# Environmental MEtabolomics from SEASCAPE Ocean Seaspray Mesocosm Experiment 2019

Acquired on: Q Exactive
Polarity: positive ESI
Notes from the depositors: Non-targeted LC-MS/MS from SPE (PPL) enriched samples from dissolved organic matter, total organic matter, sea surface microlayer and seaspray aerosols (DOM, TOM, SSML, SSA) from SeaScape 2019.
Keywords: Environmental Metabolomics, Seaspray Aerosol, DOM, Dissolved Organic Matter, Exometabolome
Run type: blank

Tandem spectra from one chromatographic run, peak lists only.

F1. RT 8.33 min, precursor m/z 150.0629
(96.053, 1), (105.033, 10), (106.037, 32), (122.032, 1), (122.097, 1), (150.063, 100)

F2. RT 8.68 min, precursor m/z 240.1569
(71.939, 3), (77.890, 2), (107.979, 3), (125.875, 3), (135.080, 3), (156.859, 3), (166.086, 3), (180.101, 6), (194.117, 3), (208.131, 4), (240.156, 100)

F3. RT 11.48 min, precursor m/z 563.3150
(171.099, 2), (198.110, 62), (214.105, 51), (256.115, 2), (372.199, 100), (563.314, 17)

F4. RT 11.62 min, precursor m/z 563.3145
(171.099, 3), (198.110, 77), (199.113, 2), (214.105, 61), (215.108, 2), (242.099, 3), (256.115, 3), (372.199, 100), (373.202, 7), (563.315, 16)

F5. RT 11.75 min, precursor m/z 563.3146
(171.099, 3), (198.110, 80), (214.105, 64), (242.100, 3), (256.115, 4), (372.199, 100), (373.203, 3), (563.315, 16)

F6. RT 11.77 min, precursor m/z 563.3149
(171.099, 3), (198.110, 90), (199.113, 4), (214.105, 74), (215.108, 4), (242.100, 4), (256.115, 4), (372.199, 100), (373.202, 12), (563.314, 15)

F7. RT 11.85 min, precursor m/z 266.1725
(58.041, 4), (123.013, 4), (123.941, 4), (156.982, 4), (164.866, 4), (165.878, 4), (204.006, 4), (234.112, 4), (248.163, 5), (266.170, 100)

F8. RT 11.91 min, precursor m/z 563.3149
(171.099, 3), (198.110, 85), (214.105, 66), (242.100, 3), (256.116, 4), (372.199, 100), (563.315, 17)

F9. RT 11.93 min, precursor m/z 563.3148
(171.099, 4), (198.110, 88), (214.105, 72), (242.099, 4), (256.115, 5), (372.199, 100), (563.315, 17)

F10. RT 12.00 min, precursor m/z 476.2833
(270.167, 100), (314.157, 5), (328.172, 5), (346.183, 4), (444.256, 20), (476.283, 38)

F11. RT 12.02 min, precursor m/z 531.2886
(166.084, 7), (171.098, 2), (204.101, 3), (214.105, 53), (340.173, 100), (531.284, 11)

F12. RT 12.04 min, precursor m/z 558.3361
(171.098, 3), (193.131, 32), (214.105, 35), (367.220, 100), (558.336, 15)

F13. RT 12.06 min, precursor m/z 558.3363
(171.099, 3), (193.131, 35), (214.105, 38), (367.191, 3), (367.221, 100), (558.337, 17)

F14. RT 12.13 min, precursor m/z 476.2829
(270.168, 100), (314.158, 4), (328.173, 5), (346.183, 3), (444.257, 16), (476.283, 36)

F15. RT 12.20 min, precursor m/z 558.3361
(171.099, 3), (193.131, 39), (214.105, 42), (367.220, 100), (558.336, 16)

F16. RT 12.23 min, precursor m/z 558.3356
(171.099, 3), (193.131, 42), (214.105, 45), (367.220, 100), (558.335, 16)

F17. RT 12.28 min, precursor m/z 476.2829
(270.167, 100), (314.156, 7), (328.173, 5), (346.184, 2), (444.256, 35), (476.284, 40)

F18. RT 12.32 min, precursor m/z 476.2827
(270.167, 100), (285.164, 3), (314.157, 8), (328.173, 7), (444.256, 40), (476.282, 35)

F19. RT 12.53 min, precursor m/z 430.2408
(84.116, 2), (100.029, 2), (118.002, 2), (139.073, 3), (155.068, 4), (157.084, 8), (194.810, 2), (228.118, 2), (247.756, 2), (256.152, 60), (282.130, 11), (284.128, 2), (300.142, 76), (314.157, 4), (323.729, 2), (329.226, 2), (386.098, 2), (430.241, 100)

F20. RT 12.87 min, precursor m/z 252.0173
(56.004, 4), (69.988, 5), (109.101, 8), (110.105, 5), (139.163, 5), (167.993, 57), (229.001, 100), (230.999, 19), (234.148, 8), (247.011, 43), (248.990, 6), (249.010, 6)

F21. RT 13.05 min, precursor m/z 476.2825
(256.151, 21), (270.167, 5), (271.151, 7), (314.157, 7), (356.204, 3), (444.256, 100), (476.282, 73)

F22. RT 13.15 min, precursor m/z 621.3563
(214.105, 22), (256.152, 100), (300.141, 14), (314.158, 2), (430.240, 58), (621.356, 8)

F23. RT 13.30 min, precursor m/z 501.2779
(122.057, 7), (149.022, 4), (153.088, 3), (166.047, 5), (171.098, 2), (185.114, 5), (193.049, 3), (214.105, 19), (228.120, 79), (296.146, 99), (310.162, 100), (501.276, 42)

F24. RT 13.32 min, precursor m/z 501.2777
(122.057, 8), (149.022, 3), (153.088, 4), (166.047, 4), (185.114, 5), (193.049, 5), (214.105, 20), (228.120, 76), (296.147, 94), (310.162, 100), (501.277, 37)

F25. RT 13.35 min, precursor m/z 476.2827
(58.950, 4), (64.960, 4), (97.064, 5), (130.981, 4), (214.103, 5), (216.926, 5), (218.116, 4), (224.128, 4), (229.159, 5), (256.151, 16), (270.168, 8), (271.151, 11), (298.021, 4), (299.023, 4), (314.156, 7), (444.256, 81), (471.268, 5), (476.282, 100)

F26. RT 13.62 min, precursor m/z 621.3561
(214.104, 22), (256.151, 100), (300.141, 14), (314.155, 3), (416.232, 2), (430.240, 42), (621.357, 5)

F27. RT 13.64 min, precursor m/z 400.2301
(153.088, 5), (171.099, 58), (209.115, 41), (214.105, 100)

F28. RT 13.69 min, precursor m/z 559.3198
(171.099, 4), (194.115, 6), (214.105, 42), (368.204, 100), (559.320, 11)

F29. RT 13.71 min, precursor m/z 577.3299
(176.107, 8), (185.116, 2), (198.110, 64), (204.102, 8), (214.105, 7), (228.120, 53), (242.099, 3), (256.115, 2), (298.162, 2), (372.199, 69), (372.235, 4), (373.204, 2), (386.215, 100), (387.218, 3), (577.330, 22)

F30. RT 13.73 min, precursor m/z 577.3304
(176.107, 9), (185.115, 3), (198.110, 59), (204.102, 7), (214.105, 6), (228.120, 53), (242.100, 3), (372.199, 67), (372.235, 6), (373.201, 3), (386.215, 100), (387.219, 4), (577.330, 19)

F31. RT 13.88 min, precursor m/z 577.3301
(176.106, 3), (185.115, 3), (198.110, 58), (204.101, 2), (214.105, 6), (228.120, 55), (242.099, 3), (256.115, 3), (372.199, 60), (386.214, 100), (577.331, 18)

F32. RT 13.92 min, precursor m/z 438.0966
(149.023, 53), (199.977, 26), (220.953, 31), (248.948, 24), (253.106, 27), (256.974, 66), (265.951, 61), (273.976, 33), (276.008, 71), (283.961, 70), (284.969, 34), (294.018, 100), (301.972, 89), (309.005, 89), (310.013, 63), (324.029, 63), (325.037, 79), (342.039, 73)

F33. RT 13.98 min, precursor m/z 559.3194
(153.088, 2), (171.099, 4), (194.115, 9), (214.105, 57), (215.108, 3), (368.204, 100), (369.207, 11), (559.319, 11)

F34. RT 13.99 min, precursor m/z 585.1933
(71.975, 6), (133.120, 6), (149.022, 19), (157.844, 6), (193.048, 14), (214.104, 42), (220.129, 11), (228.121, 55), (256.175, 8), (263.799, 7), (277.067, 33), (332.231, 6), (375.143, 38), (380.205, 72), (394.219, 78), (469.108, 74), (534.576, 7), (585.193, 100)

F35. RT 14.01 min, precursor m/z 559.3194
(153.088, 2), (171.099, 4), (194.115, 11), (214.105, 61), (215.108, 4), (368.204, 100), (369.207, 16), (559.320, 9)

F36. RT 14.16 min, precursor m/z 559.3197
(59.049, 2), (171.099, 4), (194.115, 11), (214.105, 55), (368.204, 100), (559.319, 13)

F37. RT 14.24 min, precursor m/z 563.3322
(134.060, 2), (161.083, 3), (176.107, 100), (204.102, 71)

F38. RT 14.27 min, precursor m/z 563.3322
(134.060, 2), (161.084, 3), (176.107, 100), (204.102, 77)

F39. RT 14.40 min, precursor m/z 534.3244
(314.193, 12), (328.210, 6), (329.195, 3), (372.199, 3), (414.244, 3), (502.298, 100), (534.324, 21)

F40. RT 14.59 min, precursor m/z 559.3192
(149.023, 31), (176.107, 18), (180.099, 5), (189.054, 5), (193.049, 16), (204.101, 15), (214.104, 31), (217.085, 8), (228.120, 45), (341.065, 13), (354.188, 100), (359.075, 5), (368.203, 99), (368.240, 8), (382.219, 13), (385.092, 11), (429.117, 8), (559.317, 23)

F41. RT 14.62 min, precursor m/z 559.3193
(149.023, 100), (176.107, 20), (193.049, 54), (199.075, 23), (204.102, 13), (214.105, 18), (217.086, 27), (228.120, 26), (255.086, 14), (261.112, 11), (281.102, 14), (341.065, 43), (354.188, 56), (359.076, 15), (368.204, 55), (385.091, 43), (429.117, 28), (559.318, 13)

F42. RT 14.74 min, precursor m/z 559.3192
(149.023, 8), (153.087, 2), (171.098, 3), (180.099, 4), (185.114, 4), (189.053, 4), (200.089, 6), (214.104, 32), (228.120, 53), (341.063, 2), (354.188, 100), (368.204, 100), (368.239, 10), (382.218, 9), (559.316, 20)

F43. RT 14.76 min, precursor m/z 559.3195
(149.023, 10), (171.099, 3), (176.107, 2), (180.099, 5), (185.115, 3), (189.054, 3), (193.050, 2), (200.089, 4), (208.132, 2), (214.105, 30), (228.120, 52), (341.065, 3), (354.188, 100), (368.204, 92), (368.241, 11), (382.220, 7), (559.317, 18)

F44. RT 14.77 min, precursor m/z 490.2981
(270.167, 17), (285.164, 5), (324.024, 3), (328.171, 6), (458.272, 100), (490.298, 70)

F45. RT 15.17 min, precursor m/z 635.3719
(149.023, 6), (189.055, 3), (193.050, 3), (207.064, 3), (210.980, 2), (214.104, 5), (228.120, 25), (255.085, 4), (256.151, 100), (270.167, 4), (295.118, 3), (300.141, 14), (430.240, 43), (444.256, 81), (635.369, 12)

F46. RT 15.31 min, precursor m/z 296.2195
(71.896, 1), (94.097, 1), (95.859, 1), (112.962, 1), (198.092, 1), (226.893, 2), (262.995, 4), (264.193, 4), (296.219, 100)

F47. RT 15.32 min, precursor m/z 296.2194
(62.011, 2), (64.973, 2), (73.000, 2), (88.065, 2), (105.966, 2), (107.993, 3), (141.998, 2), (149.983, 2), (160.918, 2), (202.145, 2), (218.116, 2), (226.892, 2), (259.764, 2), (262.992, 4), (264.192, 5), (278.014, 5), (278.152, 5), (296.219, 100)

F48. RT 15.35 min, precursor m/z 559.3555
(133.028, 5), (149.023, 48), (153.088, 4), (171.099, 7), (189.054, 24), (193.049, 14), (194.115, 8), (194.151, 5), (207.064, 7), (214.104, 92), (233.080, 6), (255.086, 4), (341.065, 11), (368.203, 40), (368.240, 100), (385.086, 4), (486.421, 3), (559.362, 23)

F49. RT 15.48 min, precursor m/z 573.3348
(149.023, 5), (171.098, 3), (185.114, 5), (189.054, 3), (194.115, 8), (214.104, 28), (228.120, 51), (368.204, 100), (382.219, 99), (573.333, 18)

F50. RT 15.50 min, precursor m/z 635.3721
(149.023, 4), (214.105, 5), (228.120, 22), (255.083, 11), (256.151, 100), (300.140, 14), (305.099, 3), (314.158, 4), (353.157, 5), (403.172, 5), (421.184, 6), (430.240, 38), (444.256, 69), (519.181, 8), (563.376, 15), (635.378, 18)

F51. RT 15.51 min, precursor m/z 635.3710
(214.105, 8), (228.120, 25), (255.084, 31), (256.152, 100), (300.143, 12), (305.101, 5), (353.158, 9), (403.098, 10), (403.172, 15), (403.825, 4), (421.183, 16), (430.241, 43), (444.257, 77), (457.139, 4), (507.111, 4), (519.182, 20), (563.377, 30), (627.774, 3)

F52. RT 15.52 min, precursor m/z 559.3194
(149.023, 4), (171.100, 8), (190.122, 3), (194.115, 16), (194.151, 3), (214.105, 100), (228.120, 3), (238.105, 4), (350.283, 2), (354.188, 5), (368.203, 85), (368.241, 57)

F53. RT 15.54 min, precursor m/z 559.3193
(149.023, 7), (153.089, 6), (171.099, 8), (189.055, 3), (190.123, 3), (193.049, 2), (194.114, 13), (194.150, 3), (214.104, 97), (228.120, 7), (238.104, 6), (354.188, 20), (367.959, 3), (368.203, 100), (368.240, 44), (559.325, 14)

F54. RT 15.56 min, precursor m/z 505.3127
(98.872, 7), (99.887, 5), (118.102, 5), (138.119, 5), (172.189, 6), (306.158, 6), (321.336, 6), (331.225, 35), (426.940, 6), (473.285, 43), (497.340, 6), (505.316, 100)

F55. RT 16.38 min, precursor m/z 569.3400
(171.098, 4), (185.113, 4), (190.120, 10), (214.104, 24), (228.120, 69), (266.134, 3), (364.209, 100), (378.224, 84), (499.292, 2), (569.340, 35)

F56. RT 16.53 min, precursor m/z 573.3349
(171.099, 5), (208.130, 15), (214.105, 61), (252.120, 3), (382.219, 100), (382.257, 10), (573.332, 16)

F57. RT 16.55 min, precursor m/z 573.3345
(171.099, 6), (208.130, 15), (214.104, 65), (252.120, 3), (382.219, 100), (382.252, 6), (573.332, 14)

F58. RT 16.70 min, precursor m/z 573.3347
(124.999, 6), (153.089, 2), (169.026, 3), (171.099, 6), (208.130, 18), (214.104, 71), (215.108, 3), (252.120, 4), (382.219, 100), (383.222, 12), (573.333, 13)

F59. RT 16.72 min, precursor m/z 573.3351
(124.999, 2), (153.088, 2), (171.099, 6), (208.131, 20), (214.105, 75), (215.108, 5), (252.120, 5), (382.220, 100), (382.257, 4), (383.223, 16), (573.334, 13)

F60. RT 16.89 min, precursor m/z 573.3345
(153.088, 3), (171.099, 6), (208.130, 22), (209.133, 2), (214.104, 84), (215.108, 7), (228.120, 2), (252.119, 5), (368.240, 3), (382.219, 100), (383.222, 17), (573.332, 14)

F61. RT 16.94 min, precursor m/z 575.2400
(149.023, 12), (208.130, 11), (214.105, 48), (215.108, 19), (217.085, 11), (253.106, 15), (255.083, 10), (321.169, 30), (351.180, 17), (361.162, 12), (373.089, 22), (382.219, 27), (383.222, 56), (391.172, 18), (459.161, 88), (460.166, 14), (489.172, 26), (575.245, 100)

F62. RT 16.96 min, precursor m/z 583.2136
(80.080, 2), (115.123, 2), (139.073, 2), (149.024, 5), (193.049, 9), (214.106, 7), (279.122, 12), (305.100, 3), (351.179, 3), (373.163, 5), (392.240, 7), (427.833, 2), (448.002, 2), (467.130, 68), (468.134, 10), (523.432, 2), (539.194, 2), (583.213, 100)

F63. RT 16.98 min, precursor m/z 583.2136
(139.072, 3), (141.840, 3), (149.023, 6), (193.050, 11), (211.989, 3), (214.105, 10), (259.169, 7), (279.122, 14), (305.097, 4), (373.158, 5), (386.735, 2), (391.228, 3), (392.240, 9), (467.130, 64), (485.010, 3), (572.414, 3), (577.665, 3), (583.213, 100)

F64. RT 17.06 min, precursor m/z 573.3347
(153.088, 3), (171.099, 7), (208.130, 22), (214.105, 87), (228.120, 5), (252.120, 4), (368.241, 7), (382.219, 100), (382.256, 8), (573.332, 18)

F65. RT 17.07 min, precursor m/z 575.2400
(149.022, 16), (207.028, 11), (214.104, 32), (215.108, 15), (225.073, 69), (253.108, 15), (255.082, 8), (321.169, 25), (323.146, 34), (361.162, 8), (373.162, 22), (382.217, 12), (383.221, 28), (384.225, 19), (391.173, 20), (459.162, 34), (489.172, 36), (575.244, 100)

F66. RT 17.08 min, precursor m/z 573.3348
(153.089, 3), (171.099, 5), (208.130, 24), (214.105, 87), (228.121, 3), (252.120, 4), (368.240, 6), (382.219, 100), (382.256, 7), (573.333, 16)

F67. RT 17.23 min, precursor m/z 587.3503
(149.023, 9), (185.114, 3), (189.054, 6), (207.064, 4), (214.104, 8), (228.120, 27), (382.219, 100), (396.272, 11), (587.345, 8)

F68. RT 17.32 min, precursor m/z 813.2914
(149.022, 24), (193.049, 14), (217.085, 10), (227.052, 29), (233.266, 7), (254.097, 7), (255.084, 18), (255.800, 7), (257.078, 21), (277.067, 8), (323.147, 22), (363.139, 28), (375.140, 17), (461.140, 100), (485.992, 7), (559.215, 24), (599.199, 17), (813.288, 19)

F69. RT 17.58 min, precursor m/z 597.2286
(69.069, 3), (149.022, 8), (207.063, 7), (214.103, 8), (228.119, 4), (266.866, 3), (293.139, 13), (305.100, 3), (345.128, 9), (373.164, 9), (392.238, 4), (406.251, 6), (410.249, 14), (468.295, 3), (481.146, 50), (511.152, 4), (539.188, 30), (597.229, 100)

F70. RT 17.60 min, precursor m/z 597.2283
(139.073, 2), (149.023, 8), (167.815, 2), (207.034, 2), (207.065, 8), (214.105, 6), (228.120, 4), (293.139, 11), (294.140, 2), (305.100, 4), (351.180, 4), (373.163, 8), (406.256, 4), (410.252, 5), (481.146, 62), (482.148, 4), (539.187, 18), (597.229, 100)

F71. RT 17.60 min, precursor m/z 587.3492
(149.023, 6), (171.099, 7), (189.054, 4), (214.104, 73), (222.146, 23), (228.121, 3), (382.257, 4), (396.234, 100), (396.272, 11), (587.347, 15)

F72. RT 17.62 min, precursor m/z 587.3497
(149.023, 9), (171.099, 7), (189.054, 4), (207.065, 2), (214.105, 74), (222.146, 19), (228.120, 2), (266.136, 3), (382.256, 4), (396.234, 100), (396.273, 17), (587.348, 13)

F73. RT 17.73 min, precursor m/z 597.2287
(115.116, 5), (139.007, 5), (149.022, 9), (200.955, 5), (207.063, 12), (210.068, 18), (214.103, 16), (238.061, 8), (283.989, 6), (290.248, 5), (293.136, 18), (294.328, 5), (406.258, 18), (423.107, 18), (481.147, 55), (522.693, 5), (539.188, 100), (597.229, 100)

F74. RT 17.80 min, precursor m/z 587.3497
(149.023, 7), (153.088, 3), (171.099, 6), (189.054, 4), (214.104, 88), (215.108, 5), (222.146, 26), (228.120, 4), (266.136, 3), (382.256, 6), (396.234, 100), (396.271, 6), (397.237, 11), (587.347, 13)
